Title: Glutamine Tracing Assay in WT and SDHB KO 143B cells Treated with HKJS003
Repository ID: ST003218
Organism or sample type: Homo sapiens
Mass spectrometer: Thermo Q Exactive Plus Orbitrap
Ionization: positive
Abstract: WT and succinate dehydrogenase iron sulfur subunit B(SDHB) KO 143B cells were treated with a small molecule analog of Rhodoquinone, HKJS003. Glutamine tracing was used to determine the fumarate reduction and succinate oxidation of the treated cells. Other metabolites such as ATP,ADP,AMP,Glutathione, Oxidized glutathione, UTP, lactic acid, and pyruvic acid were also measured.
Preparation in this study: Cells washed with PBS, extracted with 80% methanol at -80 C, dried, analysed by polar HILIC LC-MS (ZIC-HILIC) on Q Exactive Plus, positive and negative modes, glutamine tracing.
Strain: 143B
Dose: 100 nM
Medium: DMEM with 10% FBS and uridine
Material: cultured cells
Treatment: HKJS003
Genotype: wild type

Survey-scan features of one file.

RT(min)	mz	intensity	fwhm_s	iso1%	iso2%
7.67	605.063	1.0e5	14	-	-
7.67	194.010	7.6e4	25	-	-
7.67	662.061	7.5e4	9	-	-
7.67	163.071	7.5e4	20	-	-
7.67	609.058	7.2e4	13	-	-
7.67	397.045	6.7e4	10	-	-
7.67	339.048	5.7e4	10	-	-
7.67	152.983	5.2e4	22	-	-
7.67	447.051	4.8e4	14	-	-
7.67	664.058	3.6e4	12	-	-
7.67	79.673	3.1e4	7	-	-
7.69	274.092	3.9e5	12	9	-
7.69	442.060	3.1e5	13	-	-
7.69	395.048	1.8e5	13	-	-
7.69	181.038	1.2e5	14	-	-
7.69	554.058	1.1e5	12	40	48
7.69	289.041	9.2e4	13	-	-
7.69	553.059	7.1e4	17	-	-
7.69	196.007	5.9e4	22	-	-
7.69	231.098	4.6e4	14	-	-
7.69	346.125	4.5e4	7	-	-
7.69	264.054	4.5e4	6	-	-
7.69	210.089	4.4e4	10	-	-
7.69	126.055	3.9e4	26	-	-
7.72	136.064	4.8e5	7	-	-
7.72	154.087	3.7e5	9	-	-
7.72	89.055	1.8e5	10	-	-
7.72	252.108	1.6e5	9	-	-
7.72	178.071	1.3e5	10	-	-
7.72	302.071	1.2e5	7	-	-
7.72	220.118	1.1e5	16	-	-
7.72	130.050	9.7e4	19	-	-
7.72	150.059	8.9e4	13	-	-
7.72	183.149	8.0e4	73	-	-
7.72	241.119	7.3e4	20	-	-
7.72	153.077	6.2e4	9	-	-
7.72	253.105	6.1e4	6	-	-
7.72	118.091	5.2e4	7	-	-
7.72	383.217	4.1e4	13	-	-
7.72	154.980	4.0e4	23	-	-
7.72	236.165	4.0e4	30	-	-
7.72	215.158	3.7e4	23	-	-
7.74	239.139	4.3e5	33	-	-
7.74	271.146	1.5e5	16	-	-
7.74	144.066	1.2e5	24	-	-
7.74	219.038	6.9e4	6	-	-
7.74	85.029	5.4e4	7	-	-
7.74	169.097	3.7e4	7	-	-
7.74	166.123	3.5e4	19	-	-
7.77	304.100	3.2e5	7	-	-
7.77	191.103	2.7e5	9	-	-
7.77	136.079	2.0e5	14	-	-
7.77	307.026	1.9e5	7	-	-
7.77	288.153	1.6e5	11	-	-
7.77	271.133	1.6e5	16	-	-
7.77	180.004	1.5e5	10	-	-
7.77	196.074	1.5e5	17	-	-
7.77	118.069	1.4e5	16	-	-
7.77	205.119	1.4e5	9	-	-
7.77	211.109	1.3e5	16	-	-
7.77	233.107	1.3e5	13	-	-
7.77	214.099	1.3e5	27	-	-
7.77	233.091	1.1e5	6	-	-
7.77	174.088	1.0e5	10	-	-
7.77	252.989	9.3e4	7	-	-
7.77	221.988	9.1e4	10	-	-
7.77	213.094	8.8e4	30	-	-
7.77	193.086	7.2e4	22	-	-
7.77	184.030	6.0e4	35	-	-
7.77	375.117	5.9e4	9	-	-
7.77	188.129	3.8e4	12	-	-
7.79	148.043	5.2e5	10	-	-
7.79	177.069	4.2e5	9	-	-
7.79	311.139	3.5e5	9	-	-
7.79	283.075	2.3e5	10	-	-
7.79	310.113	2.2e5	13	-	-
7.79	402.133	1.9e5	9	-	-
7.79	354.135	1.8e5	11	-	-
7.79	305.070	1.7e5	10	-	-
7.79	424.115	1.7e5	9	-	-
7.79	355.131	1.2e5	10	-	-
7.79	282.146	1.1e5	13	-	-
7.79	187.108	1.0e5	11	-	-
7.79	279.048	7.1e4	6	-	-
7.79	284.197	6.9e4	10	-	-
7.79	211.200	6.4e4	17	-	-
7.79	254.985	5.4e4	6	-	-
7.79	115.095	4.9e4	56	-	-
7.81	406.132	5.4e5	11	19	-
7.81	252.144	3.2e5	11	-	-
7.81	274.187	2.8e5	9	-	-
7.81	332.095	2.6e5	9	-	-
7.81	106.087	2.4e5	14	-	-
7.81	244.079	1.8e5	11	-	-
7.81	338.182	1.7e5	10	-	-
7.81	174.128	1.7e5	132	-	-
7.81	194.085	1.5e5	13	-	-
7.81	349.118	1.4e5	11	-	-
7.81	292.103	1.3e5	13	-	-
7.81	163.054	1.1e5	17	-	-
